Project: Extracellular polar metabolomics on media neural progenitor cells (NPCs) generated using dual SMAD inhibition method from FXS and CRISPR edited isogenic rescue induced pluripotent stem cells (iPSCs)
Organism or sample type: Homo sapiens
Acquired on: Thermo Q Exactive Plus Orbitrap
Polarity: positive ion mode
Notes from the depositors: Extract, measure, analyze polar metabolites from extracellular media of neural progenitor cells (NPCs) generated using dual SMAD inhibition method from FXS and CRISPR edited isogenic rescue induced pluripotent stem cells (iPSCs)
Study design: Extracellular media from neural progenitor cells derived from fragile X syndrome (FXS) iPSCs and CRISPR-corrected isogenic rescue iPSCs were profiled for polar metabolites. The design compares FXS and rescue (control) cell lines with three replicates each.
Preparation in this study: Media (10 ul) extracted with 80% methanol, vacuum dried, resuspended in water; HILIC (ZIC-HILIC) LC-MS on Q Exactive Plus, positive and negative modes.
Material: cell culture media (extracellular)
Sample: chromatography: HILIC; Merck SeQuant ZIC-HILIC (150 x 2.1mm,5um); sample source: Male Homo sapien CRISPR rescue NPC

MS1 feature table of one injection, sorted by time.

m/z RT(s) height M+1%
129.074 799 4.2e4 -
127.050 799 4.2e4 -
101.116 799 4.0e4 -
91.055 801 1.0e5 -
277.061 801 7.3e4 -
94.045 801 7.0e4 -
206.140 801 5.6e4 -
144.048 801 5.0e4 -
178.086 802 5.0e4 -
255.155 802 3.7e4 -
125.060 802 3.2e4 -
105.115 805 4.1e4 -
210.133 805 3.6e4 -
126.103 806 2.6e5 -
128.082 806 7.2e4 -
383.217 806 5.1e4 -
201.160 806 3.8e4 -
250.176 808 5.5e4 -
150.091 808 5.0e4 -
120.972 808 4.1e4 -
206.102 808 3.6e4 -
91.095 809 1.6e5 -
123.060 809 5.5e4 -
268.118 809 5.0e4 -
148.060 809 4.7e4 -
127.087 811 5.4e5 -
118.083 811 7.5e4 -
258.916 811 3.4e4 -
150.055 814 4.7e4 -
87.056 814 4.5e4 -
105.115 814 4.4e4 -
215.157 814 3.4e4 -
128.954 815 1.7e5 -
181.031 815 9.4e4 -
91.055 815 8.7e4 -
268.117 815 5.4e4 -
74.099 815 4.8e4 -
112.040 816 5.2e4 -
83.086 816 4.5e4 -
172.169 816 3.3e4 -
